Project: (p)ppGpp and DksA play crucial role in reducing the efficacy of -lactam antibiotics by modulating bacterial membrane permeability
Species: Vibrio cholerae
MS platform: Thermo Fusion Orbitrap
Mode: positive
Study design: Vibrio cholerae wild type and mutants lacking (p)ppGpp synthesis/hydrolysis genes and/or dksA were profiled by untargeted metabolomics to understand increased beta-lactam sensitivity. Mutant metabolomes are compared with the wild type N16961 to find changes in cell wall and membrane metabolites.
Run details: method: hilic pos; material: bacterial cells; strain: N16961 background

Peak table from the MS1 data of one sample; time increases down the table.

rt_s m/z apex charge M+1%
192 361.208 2.3e4 - -
192 610.184 1.9e4 - -
192 256.264 1.6e4 - -
192 260.186 1.5e4 - -
192 187.962 1.5e4 - -
192 663.454 1.5e4 1 51
192 684.203 1.4e4 1 56
192 413.217 1.0e4 - -
192 556.275 9.8e3 - -
192 255.243 8.5e3 - -
192 480.280 8.2e3 - -
192 775.855 8.0e3 - -
192 318.300 7.7e3 - -
192 187.126 7.7e3 - -
192 394.197 7.1e3 - -
192 314.217 7.0e3 - -
192 701.409 6.8e3 - -
192 240.866 6.7e3 - -
194 360.995 6.4e4 - -
194 246.243 5.0e4 - -
194 134.033 4.7e4 - -
194 287.780 3.1e4 - -
194 192.175 3.0e4 - -
194 361.139 2.9e4 - -
194 339.141 2.4e4 - -
194 345.021 2.0e4 - -
194 216.098 1.5e4 - -
194 271.806 1.4e4 - -
194 81.053 1.4e4 - -
194 477.309 1.3e4 - -
194 94.930 8.9e3 - -
194 497.598 8.0e3 - -
194 513.572 7.7e3 - -
194 218.154 6.5e3 - -
194 136.105 6.2e3 - -
195 139.915 3.8e4 - -
195 213.847 2.6e4 - -
195 363.710 2.3e4 - -
195 116.891 2.2e4 - -
195 345.738 1.3e4 - -
195 796.785 1.3e4 - -
195 273.803 1.1e4 - -
195 511.575 1.0e4 - -
195 439.640 9.6e3 - -
195 423.665 8.7e3 - -
195 815.716 8.3e3 - -
195 859.572 8.3e3 - -
195 266.753 8.2e3 - -
195 104.992 7.5e3 - -
195 302.746 7.1e3 - -
195 903.429 6.2e3 - -
195 207.159 5.7e3 - -
197 336.691 6.7e4 - -
197 320.717 3.6e4 - -
197 338.688 3.6e4 - -
197 246.784 3.2e4 - -
197 244.787 3.2e4 - -
197 410.623 3.0e4 - -
197 322.714 2.9e4 - -
197 394.649 2.8e4 - -
197 412.621 2.8e4 - -
197 396.647 2.7e4 - -
197 96.922 2.6e4 - -
197 318.720 2.6e4 - -
197 289.777 2.4e4 - -
197 484.556 2.4e4 - -
197 486.553 2.2e4 - -
197 361.712 1.8e4 - -
197 392.652 1.6e4 - -
197 408.626 1.5e4 - -
197 347.736 1.4e4 - -
197 421.668 1.3e4 - -
197 178.035 1.2e4 - -
197 560.486 1.1e4 - -
197 542.514 1.1e4 - -
197 435.645 1.0e4 - -
197 304.743 1.0e4 - -
197 275.099 1.0e4 - -
197 398.644 9.9e3 - -
197 843.599 9.7e3 - -
197 380.672 9.7e3 - -
197 291.775 9.7e3 - -
197 302.233 9.0e3 - -
197 482.559 8.9e3 - -
197 215.845 8.7e3 - -
197 866.525 8.2e3 - -
197 824.666 8.1e3 - -
197 885.458 8.0e3 - -
197 228.098 7.7e3 - -
197 569.533 7.6e3 - -
197 821.708 7.2e3 - -
197 842.638 6.6e3 - -
197 283.225 5.6e3 - -
199 74.060 5.8e4 - -
199 334.693 3.8e4 - -
199 468.582 2.4e4 - -
199 470.579 2.4e4 - -
199 136.022 2.1e4 - -
199 378.675 1.3e4 - -
199 819.711 1.2e4 - -
199 452.608 1.2e4 - -
199 454.605 1.1e4 - -
199 880.502 1.1e4 - -
199 861.570 1.1e4 - -
199 288.119 1.1e4 - -
199 840.641 1.1e4 - -
199 864.528 9.4e3 - -
199 495.601 9.2e3 - -
199 773.858 7.8e3 - -
199 562.483 7.8e3 - -
199 822.669 7.7e3 - -
201 380.131 5.3e4 1 17
201 348.311 2.1e4 - -
201 588.797 1.5e4 - -
203 418.932 6.6e4 1 12
203 530.839 3.2e4 - -
203 445.951 3.0e4 - -
203 528.842 2.9e4 - -
203 514.865 2.7e4 - -
203 512.868 2.2e4 - -
203 242.139 1.7e4 - -
203 604.771 1.7e4 - -
203 456.906 1.7e4 - -
203 606.769 1.4e4 - -
203 678.703 1.4e4 - -
203 872.852 1.2e4 - -
203 492.865 1.1e4 - -
203 429.977 8.9e3 - -
203 557.857 7.4e3 - -
204 365.003 6.4e4 1 13
204 407.995 4.2e4 - -
204 798.920 2.2e4 - -
204 454.909 1.7e4 - -
204 402.958 1.3e4 - -
204 800.917 1.2e4 - -
204 634.087 9.8e3 - -
204 784.943 8.6e3 - -
204 874.850 7.7e3 - -
206 268.076 4.1e4 - -
206 313.125 3.4e4 - -
206 200.165 2.1e4 - -
206 796.922 1.9e4 - -
206 137.063 1.6e4 - -
206 404.142 1.4e4 - -
206 283.067 1.2e4 - -
206 780.949 1.1e4 - -
206 137.139 1.1e4 - -
206 711.010 1.1e4 - -
206 99.081 9.2e3 - -
206 329.146 8.6e3 - -
206 307.358 8.2e3 - -
206 269.346 5.6e3 - -
208 382.974 7.0e4 1 14
208 202.215 5.8e4 - -
208 322.055 3.4e4 - -
208 284.099 3.1e4 - -
208 726.984 2.4e4 - -
208 591.119 2.4e4 1 31
208 635.063 1.8e4 - -
208 296.210 1.7e4 - -
208 635.080 1.5e4 - -
208 975.097 1.3e4 - -
208 758.222 1.1e4 - -
208 368.241 1.1e4 - -
208 115.075 9.4e3 - -
208 202.004 9.1e3 - -
208 354.226 8.8e3 - -
208 409.993 8.3e3 - -
208 452.322 8.2e3 - -
208 189.052 7.0e3 - -
208 267.172 6.0e3 - -
208 107.070 5.3e3 - -
210 158.154 6.6e4 1 9
210 597.107 6.3e4 1 22
210 271.092 5.6e4 - -
210 707.016 4.3e4 1 29
210 202.946 3.9e4 - -
210 201.418 3.8e4 - -
210 137.065 2.9e4 - -
210 306.032 2.5e4 - -
210 991.071 2.2e4 - -
210 881.161 1.9e4 1 30
210 865.187 1.5e4 - -
210 676.076 1.5e4 - -
210 354.285 1.5e4 - -
210 306.977 1.4e4 - -
210 203.086 1.3e4 - -
210 392.022 1.2e4 - -
210 750.009 1.2e4 - -
210 436.254 1.1e4 - -
210 262.034 1.0e4 - -
210 307.107 1.0e4 - -
210 494.862 1.0e4 - -
210 760.945 8.5e3 - -
210 292.067 8.3e3 - -
210 995.066 7.9e3 - -
210 153.127 6.8e3 - -
210 136.038 6.4e3 - -
210 159.028 6.3e3 - -
210 247.154 6.2e3 - -
210 84.081 6.2e3 - -
210 139.075 6.0e3 - -
211 202.216 5.1e4 - -
211 202.147 4.5e4 - -
211 633.083 4.1e4 - -
211 651.036 3.0e4 1 25
211 137.027 2.7e4 - -
211 110.035 2.5e4 - -
211 381.980 2.2e4 - -
211 993.069 1.7e4 - -
211 315.149 1.6e4 - -
211 590.136 1.6e4 - -
211 136.952 1.5e4 - -
211 203.081 1.5e4 - -
211 269.036 1.1e4 - -
211 977.094 1.0e4 - -
211 367.056 8.8e3 - -
211 255.072 7.5e3 - -
211 334.176 7.3e3 - -
211 306.728 6.9e3 - -
211 854.881 6.0e3 - -
211 264.253 5.9e3 - -
213 266.088 3.9e4 - -
213 573.109 3.0e4 - -
213 535.153 2.7e4 - -
213 901.164 2.7e4 1 44
213 553.164 2.4e4 1 27
213 304.044 1.8e4 - -
213 189.087 1.4e4 - -
213 534.169 1.4e4 - -
213 782.946 1.1e4 - -
213 564.338 1.1e4 - -
213 381.217 8.7e3 - -
213 137.144 6.7e3 - -
213 248.186 6.3e3 - -
213 839.288 5.4e3 - -
215 227.043 3.9e4 - -
215 162.076 3.8e4 - -
215 385.342 2.6e4 - -
215 137.473 2.1e4 - -
215 136.621 2.1e4 - -
215 224.078 1.9e4 - -
215 578.126 1.8e4 - -
215 308.479 1.7e4 - -
215 328.138 1.6e4 - -
215 305.619 1.5e4 - -
215 289.054 1.4e4 - -
215 267.919 1.4e4 - -
215 270.265 1.3e4 - -
215 310.039 1.2e4 - -
215 540.177 9.9e3 - -
215 282.083 9.0e3 - -
215 144.066 8.4e3 - -
215 323.299 5.7e3 - -
217 119.035 1.7e4 - -
217 312.130 1.2e4 - -
217 843.205 1.0e4 - -
217 279.084 7.8e3 - -
217 216.159 7.3e3 - -
217 253.057 6.4e3 - -
217 992.073 6.4e3 - -
218 329.026 3.3e4 - -
218 652.058 1.3e4 - -
218 653.053 5.2e3 - -
220 325.126 3.6e4 - -
220 233.150 3.3e4 - -
220 175.002 2.8e4 - -
220 137.026 2.6e4 - -
220 390.162 2.0e4 - -
220 306.980 1.5e4 - -
220 269.033 1.1e4 - -
220 561.156 7.1e3 - -
220 307.113 6.9e3 - -
224 800.107 1.8e4 - -
224 604.771 1.5e4 - -
224 606.769 1.0e4 - -
224 440.933 1.0e4 - -
224 314.092 8.4e3 - -
224 404.956 7.6e3 - -
224 555.861 6.7e3 - -
224 539.887 5.4e3 - -
225 260.161 2.6e4 - -
225 605.958 2.0e4 - -
225 442.120 1.8e4 - -
225 532.026 1.7e4 - -
225 662.730 1.1e4 - -
225 678.704 1.1e4 - -
225 588.798 9.6e3 - -
225 680.701 8.9e3 - -
225 496.049 8.4e3 - -
225 664.728 8.0e3 - -
225 589.985 7.8e3 - -
225 525.281 5.7e3 - -
227 258.170 5.4e4 1 14
227 298.115 3.9e4 - -
227 590.795 6.0e3 - -
229 114.894 3.7e4 - -
229 336.071 1.8e4 - -
229 337.878 1.2e4 - -
229 377.831 8.1e3 - -
229 263.945 6.5e3 - -
231 303.106 5.7e4 1 12
231 183.062 4.8e4 - -
231 411.810 2.9e4 - -
231 211.994 2.7e4 - -
231 248.018 2.0e4 - -
231 154.084 1.9e4 - -
231 488.927 1.6e4 - -
231 229.967 1.3e4 - -
231 339.875 1.1e4 - -
231 487.740 1.1e4 - -
231 490.924 9.5e3 - -
231 399.831 9.1e3 - -
231 167.068 8.7e3 - -
231 485.743 6.2e3 - -
231 417.949 5.6e3 - -
232 153.054 5.3e4 - -
232 191.010 2.6e4 - -
232 397.833 2.3e4 - -
232 415.805 2.0e4 - -
232 184.046 1.9e4 - -
232 276.253 1.5e4 - -
232 269.099 1.4e4 - -
232 269.107 1.4e4 - -
232 210.062 1.2e4 - -
232 379.992 8.9e3 - -
232 197.115 8.2e3 - -
232 236.157 7.3e3 - -
232 559.675 6.5e3 - -
232 113.046 6.0e3 - -
234 413.807 3.2e4 - -
234 395.836 1.7e4 - -
234 181.047 1.3e4 - -
234 545.699 1.2e4 - -
234 156.052 1.2e4 - -
234 251.205 1.1e4 - -
234 547.696 1.0e4 - -
234 561.672 9.6e3 - -
234 257.943 8.4e3 - -
234 637.603 7.9e3 - -
234 438.829 7.8e3 - -
234 140.057 7.6e3 - -
234 135.030 7.4e3 - -
234 565.668 7.1e3 - -
234 543.702 7.0e3 - -
234 270.829 5.7e3 - -
234 329.173 5.4e3 - -
236 210.110 3.9e4 - -
236 168.052 3.3e4 - -
236 353.222 2.8e4 - -
236 155.068 2.6e4 - -
236 325.088 2.2e4 - -
236 182.078 1.6e4 - -
236 153.041 1.6e4 - -
236 175.042 9.8e3 - -
236 457.110 9.5e3 - -
236 306.117 7.7e3 - -
236 489.738 5.8e3 - -
238 219.003 1.2e4 - -
238 290.086 1.0e4 - -
238 308.058 7.7e3 - -
238 154.061 6.4e3 - -
241 81.045 8.7e3 - -
241 247.094 7.8e3 - -
241 112.076 6.5e3 - -
241 573.528 6.1e3 - -
241 871.481 6.0e3 - -
243 861.570 1.4e4 - -
243 800.779 8.5e3 - -
243 820.672 7.9e3 - -
243 283.225 7.3e3 - -
243 759.223 6.3e3 - -
243 194.139 5.8e3 - -
243 137.944 5.4e3 - -
245 88.076 6.0e4 - -
245 398.644 1.5e4 - -
245 271.806 1.4e4 - -
245 170.854 1.3e4 - -
245 225.196 1.2e4 - -
245 887.455 1.2e4 - -
245 220.902 9.1e3 - -
245 448.254 8.7e3 - -
245 300.138 8.2e3 - -
245 254.967 7.9e3 - -
245 889.452 7.6e3 - -
245 664.457 7.2e3 - -
245 262.180 6.5e3 - -
245 756.923 5.7e3 - -
247 123.079 5.5e4 - -
247 484.254 5.4e4 - -
247 367.238 3.0e4 - -
247 322.714 2.8e4 - -
247 289.777 2.5e4 - -
247 536.165 2.0e4 - -
247 340.685 1.9e4 - -
247 838.643 1.5e4 - -
247 421.668 1.4e4 - -
247 437.642 1.4e4 - -
247 840.640 1.3e4 - -
247 841.602 1.3e4 - -
